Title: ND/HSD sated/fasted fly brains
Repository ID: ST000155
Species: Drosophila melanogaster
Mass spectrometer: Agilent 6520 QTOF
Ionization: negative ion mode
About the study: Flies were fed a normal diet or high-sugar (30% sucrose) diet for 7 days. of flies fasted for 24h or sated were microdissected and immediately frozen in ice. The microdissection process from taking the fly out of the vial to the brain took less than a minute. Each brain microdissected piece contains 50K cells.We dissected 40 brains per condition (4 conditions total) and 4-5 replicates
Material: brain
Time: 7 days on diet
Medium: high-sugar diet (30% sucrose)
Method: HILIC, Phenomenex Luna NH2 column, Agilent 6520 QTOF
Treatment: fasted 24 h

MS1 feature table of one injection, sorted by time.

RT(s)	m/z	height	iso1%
1481	416.872	1.4e3	-
1482	353.855	1.1e3	-
1482	138.938	1.1e3	-
1482	199.000	9.3e2	-
1482	340.892	6.4e2	-
1483	166.020	1.8e3	-
1483	560.806	1.2e3	-
1483	332.890	8.1e2	-
1483	197.035	7.5e2	-
1484	543.847	6.3e2	-
1485	621.820	7.4e2	-
1485	630.792	7.0e2	-
1486	537.805	9.9e2	-
1486	276.932	8.3e2	-
1486	59.015	7.8e2	-
1486	134.971	7.6e2	-
1486	597.828	7.4e2	-
1486	551.822	7.4e2	-
1486	400.862	6.7e2	-
1489	214.913	1.9e3	-
1489	330.848	9.4e2	-
1489	502.832	9.1e2	-
1489	270.929	8.5e2	-
1489	544.848	7.7e2	-
1490	276.928	1.2e3	-
1490	621.826	9.4e2	-
1490	296.880	6.8e2	-
1491	442.870	1.4e3	-
1491	639.783	1.3e3	-
1491	212.913	1.2e3	-
1491	683.789	9.9e2	-
1491	778.773	6.6e2	-
1492	413.875	1.3e3	-
1492	864.738	7.5e2	-
1493	134.973	8.9e2	-
1493	716.762	7.3e2	59
1494	372.868	1.3e3	-
1494	314.894	1.1e3	-
1494	595.800	9.5e2	-
1494	276.932	7.8e2	-
1495	691.977	9.1e2	-
1495	984.001	7.9e2	-
1496	640.783	9.8e2	-
1496	408.824	6.8e2	-
1497	214.914	1.5e3	-
1497	759.769	9.6e2	-
1497	432.830	8.6e2	-
1497	319.891	6.9e2	-
1497	295.889	6.8e2	-
1497	217.004	6.8e2	-
1498	622.819	9.7e2	-
1498	838.745	8.8e2	-
1498	337.062	6.4e2	-
1499	353.855	1.1e3	-
1500	761.767	9.3e2	70
1500	390.862	8.0e2	-
1500	208.071	7.7e2	-
1501	655.793	1.1e3	-
1501	371.867	1.1e3	-
1501	272.880	8.9e2	-
1501	332.893	7.1e2	-
1501	839.745	6.3e2	80
1502	196.907	1.2e3	-
1502	332.886	7.4e2	-
1502	630.795	7.3e2	-
1503	700.798	1.3e3	-
1503	379.909	1.0e3	-
1503	378.990	7.5e2	-
1504	516.799	7.2e2	-
1504	287.914	6.6e2	-
1505	254.953	7.1e2	-
1506	373.861	7.0e2	-
1507	143.108	7.2e2	-
1507	319.888	6.5e2	-
1508	371.869	9.3e2	-
1508	276.879	7.2e2	-
1509	413.874	1.5e3	-
1509	314.888	1.1e3	-
1509	597.818	7.2e2	-
1509	742.758	7.2e2	47
1510	415.870	1.7e3	-
1510	362.892	7.5e2	-
1510	701.798	7.4e2	-
1511	441.872	1.8e3	-
1511	658.789	9.3e2	-
1511	150.938	8.0e2	-
1511	581.812	7.1e2	-
1511	432.834	6.6e2	-
1511	285.049	6.2e2	-
1512	374.853	1.3e3	-
1512	501.839	1.3e3	-
1512	94.981	7.6e2	-
1513	186.973	1.7e3	-
1513	198.955	1.2e3	-
1513	330.907	1.2e3	-
1513	212.911	1.1e3	-
1513	699.795	8.1e2	-
1513	561.815	7.1e2	-
1514	372.864	1.5e3	-
1515	314.894	1.1e3	-
1515	168.962	9.0e2	-
1515	208.071	8.2e2	-
1515	291.087	7.7e2	-
1517	559.807	6.7e2	-
1519	354.855	1.2e3	-
1519	759.768	9.3e2	-
1519	521.843	6.7e2	-
1520	996.011	1.9e3	-
1520	691.973	1.0e3	-
1520	1030.018	8.4e2	-
1520	197.039	8.4e2	-
1520	390.870	7.1e2	-
1521	364.885	8.5e2	-
1522	502.832	9.6e2	-
1522	353.854	9.1e2	-
1522	674.798	6.3e2	-
1523	348.853	7.3e2	-
1525	432.828	7.6e2	-
1526	595.791	1.2e3	-
1526	212.914	1.2e3	-
1526	254.958	6.6e2	-
1527	491.800	7.0e2	-
1528	390.867	7.5e2	-
1528	431.837	7.4e2	-
1529	533.812	1.8e3	-
1529	655.795	1.2e3	-
1529	983.994	8.2e2	-
1529	516.801	7.4e2	-
1529	337.065	7.2e2	-
1529	478.832	6.9e2	-
1529	295.890	6.8e2	-
1529	356.848	6.3e2	-
1530	657.792	1.4e3	-
1530	339.896	1.2e3	-
1530	537.811	1.0e3	-
1530	252.924	9.5e2	-
1530	197.041	9.0e2	-
1530	598.826	7.0e2	-
1530	175.956	6.9e2	-
1530	556.802	6.6e2	-
1530	141.016	6.4e2	-
1531	98.952	8.1e2	-
1531	597.818	7.6e2	-
1531	392.850	7.3e2	-
1531	492.800	6.9e2	-
1531	538.802	6.7e2	-
1531	134.972	6.5e2	-
1532	535.083	1.5e3	-
1532	176.931	1.3e3	-
1532	155.061	1.2e3	-
1532	291.085	7.4e2	-
1532	381.903	7.4e2	-
1533	490.801	1.6e3	-
1533	254.907	1.5e3	-
1533	353.858	1.3e3	-
1533	330.846	9.8e2	-
1533	332.890	8.7e2	-
1533	337.059	7.5e2	-
1533	521.844	6.8e2	-
1533	735.775	6.6e2	-
1534	285.046	8.2e2	-
1534	432.834	7.4e2	-
1534	171.139	7.2e2	-
1534	786.758	7.1e2	-
1534	452.828	7.1e2	-
1535	535.086	1.2e3	39
1535	716.760	8.6e2	-
1535	357.880	6.8e2	-
1535	837.745	6.5e2	-
1536	734.769	1.2e3	-
1536	681.792	1.1e3	-
1536	839.744	6.4e2	-
1537	314.893	1.2e3	-
1537	672.754	7.8e2	-
1538	253.016	6.5e2	-
1539	459.829	6.6e2	-
1540	138.937	1.4e3	-
1540	276.927	8.2e2	-
1540	621.818	7.5e2	-
1541	736.764	6.4e2	-
1542	371.868	1.4e3	-
1542	554.816	1.2e3	-
1542	208.070	6.6e2	-
1544	596.818	1.5e3	-
1544	502.837	9.8e2	-
1544	452.828	8.2e2	-
1544	516.811	7.0e2	-
1544	216.915	6.3e2	-
1545	354.857	1.2e3	-
1545	348.856	8.1e2	-
1546	390.869	9.8e2	-
1546	408.825	6.6e2	-
1546	291.085	6.5e2	-
1547	330.905	1.5e3	-
1547	252.923	1.0e3	-
1547	478.838	8.6e2	-
1547	551.819	7.6e2	-
1547	735.767	7.6e2	66
1547	253.018	7.3e2	-
1547	362.894	6.3e2	-
